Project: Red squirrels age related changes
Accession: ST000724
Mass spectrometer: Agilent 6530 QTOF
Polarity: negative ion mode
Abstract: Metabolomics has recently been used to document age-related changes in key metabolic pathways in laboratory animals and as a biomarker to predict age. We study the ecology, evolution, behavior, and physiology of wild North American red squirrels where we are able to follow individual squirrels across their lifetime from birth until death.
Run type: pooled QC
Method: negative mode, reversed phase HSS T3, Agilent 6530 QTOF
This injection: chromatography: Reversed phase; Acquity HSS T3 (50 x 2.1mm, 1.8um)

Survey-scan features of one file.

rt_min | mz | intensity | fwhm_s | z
13.51 | 223.098 | 1.9e3 | 7 | -
13.54 | 271.151 | 1.5e3 | 4 | -
13.55 | 401.209 | 6.6e3 | 5 | 1
13.55 | 523.219 | 4.1e3 | 5 | 1
13.56 | 411.238 | 8.1e3 | 5 | 1
13.56 | 530.280 | 2.1e3 | 6 | -
13.58 | 130.948 | 2.6e3 | 46 | -
13.58 | 273.170 | 1.3e3 | 8 | -
13.59 | 405.192 | 6.8e3 | 5 | 1
13.59 | 313.120 | 1.4e3 | 4 | 1
13.60 | 229.144 | 4.4e3 | 5 | 1
13.60 | 422.183 | 1.5e3 | 5 | -
13.64 | 507.222 | 1.7e3 | 8 | -
13.66 | 134.868 | 1.9e3 | 17 | -
13.66 | 341.126 | 1.7e3 | 8 | 1
13.66 | 581.258 | 1.5e3 | 7 | -
13.66 | 409.133 | 1.7e3 | 30 | -
13.67 | 173.118 | 2.3e3 | 5 | -
13.67 | 169.086 | 1.9e3 | 7 | -
13.67 | 327.144 | 1.4e3 | 6 | 1
13.67 | 217.865 | 1.3e3 | 28 | -
13.69 | 199.133 | 1.7e3 | 6 | -
13.71 | 163.076 | 2.3e3 | 5 | -
13.71 | 359.171 | 6.2e3 | 5 | 1
13.71 | 512.261 | 1.8e3 | 6 | -
13.71 | 309.901 | 1.3e3 | 7 | -
13.74 | 511.255 | 5.2e3 | 5 | -
13.75 | 349.194 | 1.8e3 | 5 | -
13.75 | 253.106 | 1.5e3 | 5 | -
13.76 | 349.191 | 1.7e3 | 4 | -
13.77 | 187.133 | 1.3e3 | 5 | -
13.79 | 327.144 | 1.4e3 | 5 | -
13.80 | 193.090 | 1.8e3 | 15 | -
13.81 | 387.202 | 5.8e3 | 8 | 1
13.81 | 525.244 | 1.8e3 | 7 | 1
13.84 | 419.228 | 2.0e3 | 5 | 1
13.85 | 236.078 | 3.0e3 | 17 | -
13.86 | 375.181 | 1.9e3 | 7 | 1
13.86 | 242.943 | 1.4e3 | 15 | -
13.87 | 303.145 | 3.0e3 | 5 | 1
13.87 | 495.258 | 1.7e3 | 6 | 1
13.91 | 385.187 | 6.4e3 | 5 | 1
13.91 | 209.834 | 1.6e3 | 127 | -
13.99 | 509.239 | 3.5e3 | 6 | 1
14.01 | 263.070 | 2.2e3 | 6 | -
14.01 | 525.264 | 1.2e3 | 12 | 1
14.02 | 581.257 | 1.9e3 | 5 | 1
14.02 | 381.228 | 1.8e3 | 5 | -
14.03 | 424.198 | 4.0e3 | 7 | 1
14.03 | 475.194 | 1.5e3 | 5 | -
14.03 | 331.192 | 1.4e3 | 6 | 1
14.04 | 493.153 | 1.6e3 | 6 | 1
14.06 | 225.112 | 3.1e3 | 7 | -
14.07 | 711.283 | 1.5e3 | 7 | 1
14.08 | 303.145 | 5.0e3 | 5 | 1
14.08 | 229.144 | 2.6e3 | 5 | 1
14.08 | 178.977 | 2.5e3 | 580 | -
14.09 | 385.186 | 1.8e3 | 6 | 1
14.11 | 667.334 | 3.5e3 | 9 | 1
14.11 | 257.819 | 3.4e3 | 126 | -
14.11 | 561.233 | 3.2e3 | 5 | 1
14.11 | 221.843 | 1.7e3 | 54 | -
14.12 | 709.269 | 2.6e3 | 7 | 1
14.13 | 551.203 | 1.3e3 | 6 | 1
14.14 | 343.141 | 1.6e3 | 11 | -
14.14 | 431.227 | 1.6e3 | 5 | -
14.14 | 183.102 | 1.4e3 | 5 | -
14.16 | 225.074 | 3.6e3 | 6 | 1
14.16 | 215.043 | 1.3e3 | 4 | -
14.18 | 349.202 | 1.8e3 | 13 | 1
14.18 | 377.182 | 1.6e3 | 5 | -
14.20 | 523.220 | 2.8e3 | 6 | 1
14.20 | 491.229 | 2.8e3 | 5 | 1
14.21 | 259.816 | 1.2e3 | 31 | -
14.25 | 134.868 | 2.0e3 | 8 | -
14.28 | 427.160 | 1.8e3 | 6 | 1
14.28 | 183.102 | 1.6e3 | 6 | -
14.28 | 207.931 | 1.3e3 | 17 | -
14.34 | 343.140 | 5.4e3 | 5 | -
14.34 | 246.153 | 2.1e3 | 6 | -
14.34 | 225.112 | 1.5e3 | 7 | -
14.35 | 344.147 | 2.7e3 | 7 | 1
14.35 | 213.113 | 2.5e3 | 5 | -
14.35 | 228.161 | 1.3e3 | 4 | -
14.36 | 711.283 | 3.0e3 | 7 | -
14.37 | 411.181 | 1.5e3 | 8 | -
14.39 | 351.214 | 1.3e3 | 5 | -
14.39 | 712.288 | 1.3e3 | 7 | -
14.40 | 691.308 | 1.9e3 | 7 | 1
14.40 | 351.219 | 1.5e3 | 6 | -
14.42 | 255.822 | 3.7e3 | 141 | -
14.42 | 134.867 | 1.6e3 | 11 | -
14.43 | 521.237 | 1.7e3 | 6 | 1
14.45 | 685.272 | 1.4e3 | 10 | -
14.46 | 493.244 | 2.6e3 | 7 | 1
14.48 | 173.117 | 2.5e3 | 5 | -
14.49 | 242.945 | 1.7e3 | 52 | -
14.50 | 514.284 | 7.4e3 | 7 | -
14.50 | 515.287 | 6.4e3 | 5 | 1
14.50 | 263.070 | 2.4e3 | 6 | 1
14.55 | 507.223 | 3.0e3 | 9 | 1
14.56 | 248.961 | 1.2e3 | 43 | -
14.57 | 505.208 | 1.6e3 | 7 | 1
14.57 | 269.839 | 1.3e3 | 66 | -
14.58 | 512.259 | 1.5e3 | 9 | -
14.58 | 523.221 | 1.4e3 | 5 | -
14.59 | 377.197 | 3.1e3 | 6 | 1
14.59 | 347.187 | 1.3e3 | 4 | -
14.60 | 130.947 | 2.8e3 | 47 | -
14.62 | 527.250 | 4.2e3 | 5 | 1
14.62 | 215.869 | 2.1e3 | 119 | -
14.64 | 248.963 | 1.3e3 | 7 | -
14.65 | 229.144 | 2.5e3 | 6 | 1
14.65 | 134.864 | 1.8e3 | 5 | -
14.65 | 429.213 | 1.4e3 | 6 | -
14.66 | 539.250 | 1.3e3 | 7 | -
14.68 | 242.946 | 1.7e3 | 38 | -
14.70 | 451.198 | 7.8e3 | 5 | 1
14.71 | 259.816 | 1.3e3 | 8 | -
14.76 | 207.930 | 1.5e3 | 48 | -
14.78 | 235.925 | 1.4e3 | 97 | -
14.79 | 527.248 | 2.6e3 | 11 | -
14.80 | 387.201 | 2.2e3 | 5 | 1
14.81 | 221.082 | 7.1e3 | 5 | 1
14.82 | 451.198 | 3.3e3 | 5 | -
14.85 | 579.242 | 1.4e3 | 7 | -
14.86 | 525.238 | 4.9e3 | 6 | 1
14.86 | 491.228 | 2.4e3 | 5 | 1
14.86 | 269.839 | 1.5e3 | 26 | -
14.88 | 653.354 | 3.6e3 | 5 | 1
14.91 | 207.836 | 4.5e3 | 256 | -
14.96 | 514.280 | 3.0e3 | 10 | 1
14.98 | 467.192 | 2.1e3 | 5 | 1
15.00 | 171.102 | 3.9e3 | 8 | 1
15.02 | 387.202 | 4.5e3 | 5 | 1
15.02 | 579.243 | 1.4e3 | 6 | 1
15.03 | 525.252 | 1.5e3 | 4 | -
15.05 | 383.114 | 4.1e3 | 5 | 1
15.05 | 345.156 | 1.7e3 | 9 | -
15.07 | 197.118 | 1.5e3 | 5 | -
15.08 | 413.167 | 2.3e3 | 39 | -
15.10 | 523.224 | 1.7e3 | 12 | 1
15.10 | 237.110 | 1.7e3 | 5 | -
15.11 | 525.245 | 2.7e3 | 6 | 1
15.11 | 184.105 | 2.2e3 | 9 | -
15.13 | 226.145 | 2.3e3 | 5 | -
15.13 | 581.256 | 1.8e3 | 5 | -
15.14 | 433.240 | 1.2e3 | 11 | -
15.17 | 217.865 | 1.6e3 | 80 | -
15.18 | 219.847 | 2.0e3 | 227 | -
15.19 | 493.244 | 2.4e3 | 6 | 1
15.19 | 427.196 | 1.7e3 | 6 | 1
15.19 | 305.160 | 1.7e3 | 5 | -
15.19 | 351.218 | 1.5e3 | 6 | -
15.19 | 673.307 | 1.3e3 | 7 | 1
15.20 | 265.851 | 1.9e3 | 111 | -
15.20 | 197.808 | 1.3e3 | 8 | -
15.21 | 251.096 | 6.7e3 | 17 | 1
15.21 | 287.103 | 5.7e3 | 5 | 1
15.21 | 160.842 | 5.4e3 | 9 | -
15.21 | 129.092 | 4.8e3 | 5 | 1
15.21 | 365.122 | 3.8e3 | 6 | -
15.21 | 354.009 | 3.7e3 | 5 | 1
15.21 | 389.986 | 3.0e3 | 5 | -
15.21 | 459.296 | 2.7e3 | 4 | 1
15.21 | 359.185 | 2.7e3 | 7 | -
15.21 | 289.108 | 2.4e3 | 10 | -
15.21 | 325.133 | 2.3e3 | 6 | 1
15.21 | 374.067 | 1.8e3 | 5 | 1
15.21 | 329.070 | 1.5e3 | 5 | -
15.21 | 539.237 | 1.4e3 | 4 | 1
15.21 | 401.215 | 1.3e3 | 11 | 1
15.21 | 481.276 | 5.8e3 | 4 | 1
15.21 | 265.121 | 4.3e3 | 5 | 1
15.21 | 345.167 | 3.7e3 | 5 | 1
15.21 | 391.984 | 2.9e3 | 4 | 1
15.21 | 167.144 | 2.0e3 | 5 | -
15.21 | 549.265 | 1.6e3 | 5 | 1
15.22 | 162.839 | 4.9e3 | 11 | -
15.22 | 359.104 | 3.1e3 | 6 | 1
15.22 | 415.195 | 2.1e3 | 6 | -
15.22 | 355.090 | 1.8e3 | 6 | -
15.22 | 164.836 | 1.7e3 | 9 | -
15.24 | 509.240 | 6.5e3 | 16 | -
15.24 | 134.865 | 1.9e3 | 203 | -
15.26 | 215.869 | 2.3e3 | 84 | -
15.26 | 267.848 | 1.5e3 | 132 | -
15.27 | 221.118 | 5.5e3 | 5 | 1
15.28 | 187.133 | 2.1e3 | 5 | -
15.29 | 271.834 | 1.2e3 | 65 | -
15.30 | 242.948 | 1.4e3 | 12 | -
15.30 | 163.897 | 1.3e3 | 11 | -
15.31 | 193.089 | 2.5e3 | 6 | -
15.31 | 291.156 | 1.6e3 | 4 | -
15.31 | 360.239 | 5.2e3 | 6 | -
15.31 | 441.178 | 1.3e3 | 8 | -
15.32 | 523.225 | 1.9e3 | 10 | -
15.34 | 207.930 | 1.4e3 | 21 | -
15.36 | 329.160 | 4.2e3 | 5 | 1
15.40 | 957.970 | 1.3e3 | 222 | -
